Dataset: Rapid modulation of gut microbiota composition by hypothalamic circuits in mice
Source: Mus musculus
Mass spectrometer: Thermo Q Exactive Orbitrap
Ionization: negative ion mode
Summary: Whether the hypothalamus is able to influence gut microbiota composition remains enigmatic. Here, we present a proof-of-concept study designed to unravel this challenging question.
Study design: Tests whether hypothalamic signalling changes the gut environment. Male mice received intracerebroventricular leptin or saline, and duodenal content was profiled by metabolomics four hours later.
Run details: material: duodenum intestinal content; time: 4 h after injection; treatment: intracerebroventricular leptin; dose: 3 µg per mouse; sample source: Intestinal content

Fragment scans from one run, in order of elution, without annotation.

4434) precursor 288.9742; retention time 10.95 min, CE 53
# m/e|Abundance
79.9577|100.0
81.9536|38.2
124.0087|26.4
126.0045|10.3

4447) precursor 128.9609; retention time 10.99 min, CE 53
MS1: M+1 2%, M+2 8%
# m/e|Abundance
58.3063|78.8
61.3097|76.0
89.2825|91.2
112.2520|100.0

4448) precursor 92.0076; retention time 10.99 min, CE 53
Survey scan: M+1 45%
# m/e|Abundance
57.7209|96.3
78.6859|94.8
78.7630|89.5
81.8846|100.0

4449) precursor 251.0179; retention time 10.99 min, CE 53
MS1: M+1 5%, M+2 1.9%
# m/e|Abundance
79.9578|100.0
81.9538|84.9
81.9616|11.4
124.0089|40.3
126.0047|28.7
126.0130|3.8

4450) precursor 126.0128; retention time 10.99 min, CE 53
# m/e|Abundance
81.9537|100.0
81.9613|13.2
126.0133|5.7

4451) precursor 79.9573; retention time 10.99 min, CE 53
# m/e|Abundance
52.2047|6.6
58.3327|7.5
67.0940|8.6
79.9577|100.0

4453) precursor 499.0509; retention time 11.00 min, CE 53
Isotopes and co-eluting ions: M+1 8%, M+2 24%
# m/e|Abundance
79.9578|100.0
91.9893|5.8
124.0089|66.8
249.0214|3.2

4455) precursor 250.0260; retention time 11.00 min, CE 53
# m/e|Abundance
79.9577|100.0
80.9572|17.2
91.9885|7.5
91.9948|4.0
124.0088|16.3
125.0131|14.1

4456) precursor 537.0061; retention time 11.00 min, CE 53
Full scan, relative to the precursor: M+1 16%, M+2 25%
# m/e|Abundance
79.9577|100.0
89.0194|3.2
91.9882|8.4
91.9942|6.1
122.9464|3.0
124.0088|44.9
150.1609|3.3
202.9000|3.8
236.8572|3.2
279.7863|3.7
286.9791|5.9
411.3228|3.5

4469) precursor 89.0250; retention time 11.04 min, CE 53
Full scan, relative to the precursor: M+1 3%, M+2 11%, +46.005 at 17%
# m/e|Abundance
53.1124|2.0
53.5752|2.5
53.6406|2.3
71.0141|2.7
77.4660|2.8
89.0252|100.0

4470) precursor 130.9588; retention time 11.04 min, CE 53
# m/e|Abundance
51.2946|68.5
54.3019|68.8
58.5094|69.1
70.3853|69.1
71.3663|86.6
78.8813|76.8
91.9911|90.2
121.2807|100.0

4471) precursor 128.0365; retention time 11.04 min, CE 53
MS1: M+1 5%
# m/e|Abundance
61.9186|10.7
91.9871|17.8
91.9928|39.7
128.0367|100.0

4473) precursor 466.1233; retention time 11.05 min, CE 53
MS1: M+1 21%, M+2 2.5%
# m/e|Abundance
79.9577|100.0
124.0088|27.9

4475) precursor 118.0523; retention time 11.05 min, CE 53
# m/e|Abundance
72.0094|43.5
72.9565|10.0
74.0250|100.0
118.0526|17.0

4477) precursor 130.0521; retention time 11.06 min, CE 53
# m/e|Abundance
91.9906|84.5
92.8216|48.1
130.0522|100.0

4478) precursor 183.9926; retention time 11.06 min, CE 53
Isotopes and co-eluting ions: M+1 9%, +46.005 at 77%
# m/e|Abundance
68.9958|100.0
69.9993|37.7
75.9552|8.5
91.9915|14.1
113.9906|12.2

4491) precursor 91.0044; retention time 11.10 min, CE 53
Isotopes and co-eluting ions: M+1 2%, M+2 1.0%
# m/e|Abundance
53.9042|77.4
56.5771|66.4
63.7984|100.0
77.3402|82.0

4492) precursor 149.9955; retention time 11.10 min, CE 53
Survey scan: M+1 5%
# m/e|Abundance
63.9351|42.7
91.9900|54.9
132.0466|41.1
149.9957|100.0

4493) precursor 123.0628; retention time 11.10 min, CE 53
# m/e|Abundance
75.0131|58.6
76.9704|6.5
77.0288|100.0
79.9581|3.7
123.0630|39.5

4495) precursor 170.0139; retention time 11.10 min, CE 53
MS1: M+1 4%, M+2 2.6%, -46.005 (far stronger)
# m/e|Abundance
79.9578|22.6
80.9657|100.0
91.9908|3.3
170.0145|13.3

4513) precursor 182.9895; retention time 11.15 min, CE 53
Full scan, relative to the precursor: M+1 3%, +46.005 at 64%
# m/e|Abundance
68.9959|100.0
112.9871|24.0

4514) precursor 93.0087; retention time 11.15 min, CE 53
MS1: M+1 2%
# m/e|Abundance
57.4936|53.8
65.0145|100.0
71.4366|51.2
73.5800|58.1
76.6257|53.8
76.7537|54.5
83.2490|55.7
93.0103|66.5

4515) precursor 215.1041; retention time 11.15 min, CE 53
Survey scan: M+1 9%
# m/e|Abundance
74.0250|33.3
91.9920|14.6
99.0573|14.7
118.0526|9.9
125.0737|11.9
127.0890|26.1
153.0678|16.1
171.0786|100.0
215.1044|29.5

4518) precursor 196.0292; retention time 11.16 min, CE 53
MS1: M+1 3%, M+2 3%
# m/e|Abundance
79.9578|100.0
80.9657|20.0
124.0089|14.7
166.0193|9.7
196.0289|6.5

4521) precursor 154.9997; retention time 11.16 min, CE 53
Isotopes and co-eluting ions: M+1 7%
# m/e|Abundance
55.0188|100.0
66.9940|18.2
86.0879|23.3
91.9908|67.0
155.0001|31.2

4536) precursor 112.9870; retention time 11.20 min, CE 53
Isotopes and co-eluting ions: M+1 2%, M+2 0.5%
# m/e|Abundance
68.9959|100.0
112.9870|3.5

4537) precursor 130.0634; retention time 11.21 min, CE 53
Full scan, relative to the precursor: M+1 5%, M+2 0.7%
# m/e|Abundance
88.0411|100.0

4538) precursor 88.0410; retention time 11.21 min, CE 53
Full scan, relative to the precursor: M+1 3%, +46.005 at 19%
# m/e|Abundance
52.5102|1.6
53.4643|1.8
81.7427|1.8
81.8790|1.7
88.0412|100.0

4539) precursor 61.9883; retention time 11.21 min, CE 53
# m/e|Abundance
61.9884|100.0

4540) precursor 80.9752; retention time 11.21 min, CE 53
# m/e|Abundance
55.4103|87.5
60.5548|86.5
63.5070|83.1
63.6021|77.0
71.7694|100.0

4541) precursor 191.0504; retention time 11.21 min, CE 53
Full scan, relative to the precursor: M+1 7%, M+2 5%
# m/e|Abundance
87.9259|64.7
102.9498|42.0
113.0734|100.0
139.0534|36.8
191.0528|40.8

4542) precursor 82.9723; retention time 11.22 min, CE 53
# m/e|Abundance
50.4286|38.5
50.7287|45.9
55.1913|47.5
66.9592|100.0

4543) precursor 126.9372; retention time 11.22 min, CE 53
# m/e|Abundance
82.9465|100.0
82.9718|18.0
91.9896|21.9

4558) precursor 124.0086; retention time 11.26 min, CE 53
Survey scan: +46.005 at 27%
# m/e|Abundance
54.3986|5.5
65.3434|4.2
71.8466|5.6
79.9578|100.0
91.9927|7.9
124.0089|40.3

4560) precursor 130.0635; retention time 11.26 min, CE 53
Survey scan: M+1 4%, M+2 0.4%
# m/e|Abundance
88.0412|59.0
89.0386|14.8
89.0444|100.0
91.9913|4.9

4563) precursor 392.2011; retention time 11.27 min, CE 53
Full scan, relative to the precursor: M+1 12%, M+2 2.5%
# m/e|Abundance
88.0411|100.0
91.9900|4.8
130.0636|8.4

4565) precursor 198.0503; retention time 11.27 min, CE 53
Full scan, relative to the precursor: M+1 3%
# m/e|Abundance
88.0410|100.0
91.9903|9.8
130.0638|7.3

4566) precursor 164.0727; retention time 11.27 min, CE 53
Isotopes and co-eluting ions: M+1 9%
# m/e|Abundance
54.0881|31.2
64.5350|34.5
72.0090|45.2
78.5023|32.7
91.9929|58.3
101.8099|38.8
164.0724|100.0

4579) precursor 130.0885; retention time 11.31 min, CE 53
# m/e|Abundance
88.0411|100.0

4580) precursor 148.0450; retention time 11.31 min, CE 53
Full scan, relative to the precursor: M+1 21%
# m/e|Abundance
53.8062|66.7
55.3693|66.9
55.8207|63.6
57.3189|72.1
62.7674|67.9
64.6673|69.4
66.8773|74.1
73.2632|69.8
82.6114|100.0
87.4572|68.5
91.9893|77.5
101.8731|75.0
109.4386|73.6
122.3951|86.8

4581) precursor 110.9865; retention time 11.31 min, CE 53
# m/e|Abundance
78.9594|100.0

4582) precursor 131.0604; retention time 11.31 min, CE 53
# m/e|Abundance
88.0410|56.1
89.0444|100.0

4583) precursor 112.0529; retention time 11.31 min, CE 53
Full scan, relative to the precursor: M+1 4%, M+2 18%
# m/e|Abundance
78.9594|20.7
91.9897|12.4
97.0295|19.5
112.0534|100.0

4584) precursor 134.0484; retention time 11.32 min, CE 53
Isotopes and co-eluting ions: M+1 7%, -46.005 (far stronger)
# m/e|Abundance
50.9083|8.8
69.9272|9.3
71.9791|9.7
72.0174|28.8
88.0411|49.5
92.0264|17.6
107.0377|52.1
116.0084|36.4
134.0484|100.0

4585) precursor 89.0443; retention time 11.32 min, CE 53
# m/e|Abundance
50.1400|68.3
52.3253|68.4
61.9024|71.2
66.0078|60.4
67.5902|100.0
74.7042|72.7
75.7513|70.0

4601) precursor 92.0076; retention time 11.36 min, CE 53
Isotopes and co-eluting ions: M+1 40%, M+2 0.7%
# m/e|Abundance
50.6405|80.5
51.5385|88.6
62.2923|94.3
65.5306|97.5
76.3909|100.0

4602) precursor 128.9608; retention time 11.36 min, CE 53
# m/e|Abundance
65.6154|20.5
84.9437|100.0
88.0658|19.6
98.2329|24.2
122.7651|22.8

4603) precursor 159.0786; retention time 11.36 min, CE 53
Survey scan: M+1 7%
# m/e|Abundance
51.9314|15.9
87.0569|20.7
88.0412|69.3
115.0892|33.2
159.0788|100.0

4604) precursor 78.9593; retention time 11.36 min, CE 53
# m/e|Abundance
70.4793|2.9
72.2506|2.5
74.5658|2.6
78.9594|100.0

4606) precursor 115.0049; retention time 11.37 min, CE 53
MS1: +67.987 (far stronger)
# m/e|Abundance
53.2526|72.6
71.0142|100.0
75.3765|76.4
86.7151|96.6

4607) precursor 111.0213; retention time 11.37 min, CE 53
# m/e|Abundance
78.9595|100.0

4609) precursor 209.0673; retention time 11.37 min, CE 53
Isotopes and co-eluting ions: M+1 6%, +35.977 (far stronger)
# m/e|Abundance
65.6527|38.5
91.9898|100.0
93.4070|36.2

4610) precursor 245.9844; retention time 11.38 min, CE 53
# m/e|Abundance
61.9883|100.0
78.9593|58.7
91.9918|9.8
92.0592|3.3

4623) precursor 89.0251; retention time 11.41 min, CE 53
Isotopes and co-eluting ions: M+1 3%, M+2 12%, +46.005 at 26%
# m/e|Abundance
52.7787|1.6
57.8978|1.6
58.1321|1.7
70.4774|1.7
89.0252|100.0

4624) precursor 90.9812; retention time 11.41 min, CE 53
# m/e|Abundance
51.6053|76.8
62.4741|91.5
67.8084|100.0

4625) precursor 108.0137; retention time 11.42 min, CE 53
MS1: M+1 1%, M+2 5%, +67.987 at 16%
# m/e|Abundance
63.9625|100.0
64.9703|5.0

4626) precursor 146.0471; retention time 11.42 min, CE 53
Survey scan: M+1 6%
# m/e|Abundance
91.9910|28.4
102.0573|100.0
128.0370|58.3
146.0472|31.5

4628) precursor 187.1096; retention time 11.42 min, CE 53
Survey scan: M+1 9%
# m/e|Abundance
76.9712|29.9
88.0408|34.9
91.9889|50.1
91.9937|40.6
103.0019|36.4
113.8430|36.7
145.0997|100.0
187.1104|72.7

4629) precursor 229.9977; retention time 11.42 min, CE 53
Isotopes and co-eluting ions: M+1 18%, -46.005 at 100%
# m/e|Abundance
53.0214|8.5
68.9959|100.0
69.9993|21.0
91.9891|21.9
91.9945|10.0
113.9907|9.6
129.8587|8.2
181.0317|8.5
197.9175|10.2

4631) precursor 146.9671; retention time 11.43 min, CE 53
# m/e|Abundance
59.9849|6.1
60.0886|6.0
61.9883|100.0

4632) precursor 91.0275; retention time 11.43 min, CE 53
# m/e|Abundance
57.5645|79.4
69.2598|93.6
70.9995|90.9
78.1213|100.0
91.0290|90.4

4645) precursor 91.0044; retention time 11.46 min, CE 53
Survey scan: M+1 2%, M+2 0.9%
# m/e|Abundance
56.0815|82.1
60.1287|100.0

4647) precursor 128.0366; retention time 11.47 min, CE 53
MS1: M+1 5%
# m/e|Abundance
91.9912|11.0
98.0458|7.2
128.0369|100.0

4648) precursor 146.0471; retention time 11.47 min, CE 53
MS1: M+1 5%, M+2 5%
# m/e|Abundance
61.9883|64.7
102.0572|20.3
103.0543|15.2
103.0605|100.0
129.0404|52.9

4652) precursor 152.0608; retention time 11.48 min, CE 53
# m/e|Abundance
91.9885|29.3
91.9934|39.7
107.0678|100.0
133.0016|25.7
134.0503|66.1
152.0609|54.1

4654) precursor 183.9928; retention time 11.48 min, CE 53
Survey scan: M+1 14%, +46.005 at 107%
# m/e|Abundance
68.9958|100.0
69.9992|49.7
91.9917|22.8
110.9353|10.5
113.9903|17.7
162.0798|12.1

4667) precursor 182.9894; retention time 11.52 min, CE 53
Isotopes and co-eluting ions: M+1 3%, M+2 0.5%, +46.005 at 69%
# m/e|Abundance
68.9958|100.0
112.9870|27.3

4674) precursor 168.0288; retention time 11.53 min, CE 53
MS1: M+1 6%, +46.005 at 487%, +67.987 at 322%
# m/e|Abundance
55.9955|9.9
91.9896|11.1
100.0415|89.3
168.0289|100.0

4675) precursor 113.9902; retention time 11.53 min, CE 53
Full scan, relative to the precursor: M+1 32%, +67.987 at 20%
# m/e|Abundance
74.4761|30.9
89.4450|30.8
90.4356|31.0
91.9903|100.0
99.7341|33.9
100.2206|36.7
105.1867|31.7

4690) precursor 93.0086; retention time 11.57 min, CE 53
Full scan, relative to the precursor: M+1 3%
# m/e|Abundance
54.3041|69.1
59.6208|79.8
60.2253|69.7
60.8452|72.6
61.5124|71.0
74.8125|83.6
85.4643|100.0

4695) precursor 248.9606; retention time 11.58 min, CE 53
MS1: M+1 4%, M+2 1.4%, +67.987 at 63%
# m/e|Abundance
91.9888|86.8
91.9938|46.6
102.9650|42.0
112.9870|90.2
113.9902|100.0

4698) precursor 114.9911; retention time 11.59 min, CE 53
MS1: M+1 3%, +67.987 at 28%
# m/e|Abundance
50.6077|77.3
50.6878|72.2
67.3360|99.9
67.6549|86.0
73.8370|79.2
85.0019|90.6
89.2698|94.9
91.9897|100.0

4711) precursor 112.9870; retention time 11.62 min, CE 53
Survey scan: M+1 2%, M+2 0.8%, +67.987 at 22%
# m/e|Abundance
68.9959|100.0
69.0304|24.6
84.9915|82.3
91.9889|53.9
91.9941|34.1

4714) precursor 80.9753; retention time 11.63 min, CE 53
# m/e|Abundance
54.9418|85.4
60.6936|79.6
70.4032|84.0
75.2766|100.0

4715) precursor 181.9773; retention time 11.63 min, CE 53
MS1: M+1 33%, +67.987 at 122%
# m/e|Abundance
91.9890|88.2
112.9875|82.1
113.9906|100.0
159.8137|36.0

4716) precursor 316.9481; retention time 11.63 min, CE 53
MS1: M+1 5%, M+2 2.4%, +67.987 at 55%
# m/e|Abundance
64.9338|14.8
91.9922|100.0
112.9872|58.8
113.9901|40.2
126.0589|17.1
240.0423|15.2

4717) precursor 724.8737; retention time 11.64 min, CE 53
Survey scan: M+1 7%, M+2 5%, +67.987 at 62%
# m/e|Abundance
84.9913|6.4
91.9939|8.8
102.9046|4.3
112.9871|100.0
203.8194|4.1
285.9791|3.8
316.9447|4.9
357.7788|5.2
448.3880|4.4
452.9243|17.6
520.9091|8.1
588.8983|17.6
626.3052|4.3

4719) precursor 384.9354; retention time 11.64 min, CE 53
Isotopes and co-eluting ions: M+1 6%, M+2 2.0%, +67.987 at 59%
# m/e|Abundance
53.8145|29.4
58.0451|29.8
58.4346|28.7
59.6326|29.3
62.7009|28.9
65.3532|27.2
66.3942|29.6
73.6867|29.7
89.3101|31.0
112.9869|100.0
113.5049|31.4
113.9903|81.6
147.7365|35.5
156.5268|32.8

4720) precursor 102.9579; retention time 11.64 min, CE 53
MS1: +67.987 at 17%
# m/e|Abundance
55.3713|88.7
57.5282|83.7
65.3739|75.0
71.1313|76.6
81.8344|90.8
86.7060|100.0
91.9924|83.3

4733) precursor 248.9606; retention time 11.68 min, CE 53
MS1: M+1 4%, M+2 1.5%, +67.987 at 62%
# m/e|Abundance
50.0295|36.5
53.9554|43.0
68.0439|37.1
68.9960|100.0
91.9913|60.3
112.9872|60.4
182.2139|50.9

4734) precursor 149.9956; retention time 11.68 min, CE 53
# m/e|Abundance
62.9556|35.9
83.9757|35.5
91.9900|100.0
144.0691|46.3
149.9957|52.2

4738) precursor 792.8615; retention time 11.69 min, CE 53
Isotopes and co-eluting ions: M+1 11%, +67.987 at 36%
# m/e|Abundance
84.9916|9.0
111.8602|7.7
112.9870|100.0
233.8058|8.8
333.8984|8.8
545.3406|9.2
656.8955|9.4

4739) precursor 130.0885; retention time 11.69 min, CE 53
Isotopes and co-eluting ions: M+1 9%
# m/e|Abundance
61.9883|100.0
88.0412|17.3
91.9937|33.7
130.0888|28.4

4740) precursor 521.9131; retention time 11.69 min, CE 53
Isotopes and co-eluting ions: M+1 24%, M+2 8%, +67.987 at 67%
# m/e|Abundance
74.0757|26.3
79.8854|24.1
91.9893|53.7
101.0637|26.5
112.9870|100.0
113.9904|35.5
241.9725|28.6
278.7500|27.6

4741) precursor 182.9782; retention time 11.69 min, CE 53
# m/e|Abundance
68.9958|100.0
112.9870|23.6

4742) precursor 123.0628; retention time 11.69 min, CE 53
# m/e|Abundance
75.0133|73.9
77.0287|100.0
86.0666|30.3
123.0625|44.5

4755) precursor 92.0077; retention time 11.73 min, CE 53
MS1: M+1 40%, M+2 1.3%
# m/e|Abundance
53.7722|77.4
68.6719|91.6
69.2624|77.3
70.6020|87.3
71.1614|73.9
71.4982|100.0
86.5093|85.0

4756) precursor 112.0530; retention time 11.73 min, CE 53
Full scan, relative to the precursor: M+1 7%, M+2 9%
# m/e|Abundance
50.0665|4.2
71.0387|4.6
91.9897|5.1
112.0531|100.0

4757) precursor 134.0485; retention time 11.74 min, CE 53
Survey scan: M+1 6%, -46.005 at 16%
# m/e|Abundance
91.9920|9.9
92.0260|15.7
107.0374|43.6
134.0485|100.0

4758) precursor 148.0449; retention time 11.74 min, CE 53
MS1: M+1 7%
# m/e|Abundance
52.4987|14.1
80.2809|17.2
91.9930|100.0
138.1401|23.0

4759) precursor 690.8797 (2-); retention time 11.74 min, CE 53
# m/e|Abundance
102.9880|17.5
112.9871|100.0
208.6286|19.4
262.3443|20.0
296.4190|17.8
324.4534|17.1
446.3479|17.8
537.3522|19.3
549.9765|20.1
555.8209|18.4
604.9178|16.7
675.2914|19.5
807.3649|22.5
1284.8102|21.4
